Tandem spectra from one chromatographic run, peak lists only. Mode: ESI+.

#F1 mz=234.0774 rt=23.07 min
strong (>30%): 144.9936 234.0776
medium (5-30%): 112.0742 128.9541
weak (<5%): 205.1236 62.9827

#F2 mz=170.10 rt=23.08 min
strong (>30%): 170.0971 89.0719 72.0454
weak (<5%): 83.0865

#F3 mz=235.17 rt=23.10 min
strong (>30%): 235.1699 144.9935
medium (5-30%): 128.9541 112.0740
weak (<5%): 179.1076 145.9966 146.9892 195.1026 109.9724 62.9827 52.9277

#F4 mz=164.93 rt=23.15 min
strong (>30%): 164.9309 142.0355
medium (5-30%): 119.0196 62.9828 160.0463 108.9773
weak (<5%): 137.0300 73.9019

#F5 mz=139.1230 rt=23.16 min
strong (>30%): 139.1233 98.9762 116.9865 134.9970
medium (5-30%): 98.9851
weak (<5%): 56.9658

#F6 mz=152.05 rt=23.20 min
strong (>30%): 152.0476 88.1067 134.1118
medium (5-30%): 59.0740 58.0662 135.1150 89.1101
weak (<5%): 87.1006 89.0605

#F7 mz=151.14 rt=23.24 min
strong (>30%): 88.1068 134.1118
medium (5-30%): 59.0740 151.1384 58.0662 87.1003
weak (<5%): 89.0605

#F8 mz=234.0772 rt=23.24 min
strong (>30%): 144.9936 234.0777 112.0740
medium (5-30%): 128.9541 88.0220
weak (<5%): 149.0600 212.8295 136.0646 134.1108

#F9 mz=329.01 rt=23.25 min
strong (>30%): 98.9850 174.9924
medium (5-30%): 176.9899 252.9985
weak (<5%): 251.0006

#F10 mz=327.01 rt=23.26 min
strong (>30%): 98.9850 174.9927
medium (5-30%): 251.0008

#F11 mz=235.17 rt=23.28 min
strong (>30%): 235.1701 144.9938
medium (5-30%): 128.9540 112.0741
weak (<5%): 146.9893 179.1070 57.0709 145.9962 212.8470 62.9827 69.9410

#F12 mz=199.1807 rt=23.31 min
strong (>30%): 74.0974 199.1815
medium (5-30%): 100.0766 111.1176 69.0709 175.9853
weak (<5%): 83.0866 154.1343

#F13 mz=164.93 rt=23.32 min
strong (>30%): 164.9310 142.0354
medium (5-30%): 119.0196 62.9829 124.0252 160.0470

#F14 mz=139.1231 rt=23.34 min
strong (>30%): 139.1235 116.9867 98.9761 134.9973
medium (5-30%): 56.9659 121.0290
weak (<5%): 71.9528 83.0498 90.9785 105.1219 64.0794 90.9513

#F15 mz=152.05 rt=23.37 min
strong (>30%): 152.0479 88.1068
medium (5-30%): 134.1119 59.0741 58.0663
weak (<5%): 89.1100 135.1151 87.1005

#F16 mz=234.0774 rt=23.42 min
strong (>30%): 144.9936 234.0776 112.0741
medium (5-30%): 128.9541 149.0599
weak (<5%): 205.1241

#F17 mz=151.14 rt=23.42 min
strong (>30%): 88.1068 134.1121
medium (5-30%): 59.0741 58.0663 151.1393 89.0606
weak (<5%): 87.1006

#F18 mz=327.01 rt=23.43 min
strong (>30%): 98.9850 174.9929
medium (5-30%): 251.0007
weak (<5%): 212.8416

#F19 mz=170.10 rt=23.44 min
strong (>30%): 170.0970 89.0719
medium (5-30%): 72.0455
weak (<5%): 93.0584 83.0865

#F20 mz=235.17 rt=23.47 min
strong (>30%): 235.1699 144.9936 128.9541
medium (5-30%): 112.0738
weak (<5%): 146.9892 134.1435

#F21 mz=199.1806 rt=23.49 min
strong (>30%): 74.0974 199.1813 100.0765
medium (5-30%): 111.1175 69.0709
weak (<5%): 175.9851

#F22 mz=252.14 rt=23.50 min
strong (>30%): 98.9849 104.1078
medium (5-30%): 132.1022 69.0346 59.0502
weak (<5%): 81.0711 59.0730 212.8376 73.8741

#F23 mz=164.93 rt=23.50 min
strong (>30%): 164.9309 142.0354
medium (5-30%): 62.9828 119.0198 137.0305 160.0452
weak (<5%): 55.0855

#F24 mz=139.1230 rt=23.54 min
strong (>30%): 139.1234 116.9866 98.9761 134.9970
weak (<5%): 56.9659 110.0715 78.9338 81.9145

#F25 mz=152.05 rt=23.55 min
strong (>30%): 152.0477 88.1068
medium (5-30%): 59.0740 134.1119 58.0661
weak (<5%): 89.1101 89.0605 129.1704

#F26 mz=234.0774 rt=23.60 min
strong (>30%): 144.9936 234.0777 112.0739
medium (5-30%): 128.9539 149.0602
weak (<5%): 88.0224

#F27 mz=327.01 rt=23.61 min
strong (>30%): 98.9850 174.9929
medium (5-30%): 251.0001

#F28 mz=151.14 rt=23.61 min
strong (>30%): 88.1068 134.1119 59.0741
medium (5-30%): 58.0662 151.1382
weak (<5%): 87.1007 89.0605

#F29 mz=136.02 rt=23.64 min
strong (>30%): 136.0222
weak (<5%): 106.9142 71.9520

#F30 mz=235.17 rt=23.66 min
strong (>30%): 235.1700 144.9936 128.9539
medium (5-30%): 112.0740
weak (<5%): 145.9971 146.9897 80.0674 89.9668 69.9775 57.0709 54.0446

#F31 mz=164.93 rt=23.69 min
strong (>30%): 164.9307 142.0356
medium (5-30%): 119.0197 62.9828 160.0467
weak (<5%): 76.9302 75.9335 56.0109

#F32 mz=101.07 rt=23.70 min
strong (>30%): 59.0615
medium (5-30%): 83.0865 55.0554
weak (<5%): 60.0456 72.0818 74.0973 101.0718 74.0610

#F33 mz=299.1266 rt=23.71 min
strong (>30%): 187.0020 130.9391
medium (5-30%): 243.0643 153.0145 143.0506 81.0550
weak (<5%): 57.0706

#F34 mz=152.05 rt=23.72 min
strong (>30%): 152.0478
medium (5-30%): 88.1069 59.0741 134.1118 58.0663
weak (<5%): 89.0606 87.1008

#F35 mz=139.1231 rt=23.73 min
strong (>30%): 139.1234 116.9866 98.9762 134.9973
weak (<5%): 56.9659 71.9529 81.9092 109.8835 114.0130

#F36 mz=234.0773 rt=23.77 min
strong (>30%): 144.9936 234.0779 112.0740
medium (5-30%): 128.9539
weak (<5%): 149.0606 205.1237

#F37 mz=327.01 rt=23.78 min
strong (>30%): 98.9850 174.9929
medium (5-30%): 251.0011

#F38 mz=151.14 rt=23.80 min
strong (>30%): 88.1068 134.1120 59.0741 58.0663
medium (5-30%): 89.0606
weak (<5%): 151.1382 134.0608 140.0335

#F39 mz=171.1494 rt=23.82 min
strong (>30%): 171.1499 89.0719
medium (5-30%): 72.0454 83.0867

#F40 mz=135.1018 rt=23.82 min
strong (>30%): 88.1069
medium (5-30%): 73.0657 72.0816

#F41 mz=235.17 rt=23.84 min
strong (>30%): 235.1700 144.9934 128.9541
medium (5-30%): 112.0741
weak (<5%): 179.1071 146.9890 145.9967 212.8277 226.1859 89.9979 57.0710

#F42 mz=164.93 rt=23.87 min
strong (>30%): 164.9309 142.0355
medium (5-30%): 62.9827 119.0198 160.0456 118.9863
weak (<5%): 53.0400

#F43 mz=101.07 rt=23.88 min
strong (>30%): 59.0615
medium (5-30%): 83.0865 55.0554 74.0976 72.0819 74.0611 60.0454
weak (<5%): 101.0719 84.0899 58.0663

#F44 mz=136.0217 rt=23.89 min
strong (>30%): 136.0222
weak (<5%): 62.9830 85.8821 91.0050

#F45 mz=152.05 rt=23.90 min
strong (>30%): 152.0478
medium (5-30%): 59.0741 88.1069 58.0663 134.1121
weak (<5%): 89.1099 89.0607 135.1151

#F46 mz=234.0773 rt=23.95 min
strong (>30%): 144.9936 234.0777 112.0740 128.9541

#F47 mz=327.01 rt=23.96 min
strong (>30%): 98.9850 174.9926
medium (5-30%): 251.0009

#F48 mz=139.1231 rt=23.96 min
strong (>30%): 139.1235 116.9867 98.9761 134.9972
weak (<5%): 97.0771 56.9658

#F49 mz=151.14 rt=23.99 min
strong (>30%): 88.1068 134.1122 59.0741 58.0662
medium (5-30%): 89.0604
weak (<5%): 87.1003

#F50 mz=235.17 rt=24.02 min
strong (>30%): 235.1700 144.9935
medium (5-30%): 128.9543 112.0738
weak (<5%): 146.9890 145.9970 179.1072 124.8811 62.9827

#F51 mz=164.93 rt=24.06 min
strong (>30%): 164.9310 142.0356
medium (5-30%): 119.0194 62.9829
weak (<5%): 99.9098 85.0309

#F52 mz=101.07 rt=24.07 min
strong (>30%): 59.0615 83.0865
medium (5-30%): 55.0554 74.0975 60.0455 101.0722 74.0611
weak (<5%): 58.0663 72.0817 84.0900

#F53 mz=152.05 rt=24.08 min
strong (>30%): 152.0479
medium (5-30%): 59.0741 58.0663 88.1068 134.1120
weak (<5%): 93.0708 89.0601 91.9574 50.9671

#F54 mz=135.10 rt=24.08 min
strong (>30%): 88.1068
medium (5-30%): 73.0660 59.0502

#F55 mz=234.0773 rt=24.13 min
strong (>30%): 144.9935 234.0780 112.0742
medium (5-30%): 128.9541 149.0605
weak (<5%): 205.1228 88.0226

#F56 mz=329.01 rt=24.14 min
strong (>30%): 98.9850
medium (5-30%): 174.9923 176.9897 252.9982

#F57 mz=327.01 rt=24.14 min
strong (>30%): 98.9850 174.9929
medium (5-30%): 251.0013

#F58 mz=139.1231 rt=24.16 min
strong (>30%): 139.1234 116.9867 98.9762 134.9970
weak (<5%): 56.9659 98.0969 121.0290

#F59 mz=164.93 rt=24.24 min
strong (>30%): 164.9310 142.0352
medium (5-30%): 119.0197 62.9828
weak (<5%): 78.9459 69.8806

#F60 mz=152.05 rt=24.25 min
strong (>30%): 152.0479
medium (5-30%): 59.0741 58.0662 88.1069 134.1119
weak (<5%): 135.1154 123.1161

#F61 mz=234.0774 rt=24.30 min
strong (>30%): 144.9937 234.0774
medium (5-30%): 112.0740 128.9542 149.0605
weak (<5%): 88.0223 205.1230

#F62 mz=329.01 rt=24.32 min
strong (>30%): 98.9850 174.9930
medium (5-30%): 176.9898 252.9984 251.0014

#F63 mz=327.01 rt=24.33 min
strong (>30%): 98.9850 174.9927
medium (5-30%): 250.9999

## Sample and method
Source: Sphingomonas_sp
Instrument: Q Exactive
Preparation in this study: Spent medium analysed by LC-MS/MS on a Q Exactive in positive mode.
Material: spent medium
Treatment: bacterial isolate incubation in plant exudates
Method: Q Exactive, positive mode, LC-MS/MS
Strain: URHD0057
Data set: Avena isolates exudates uptake
Repository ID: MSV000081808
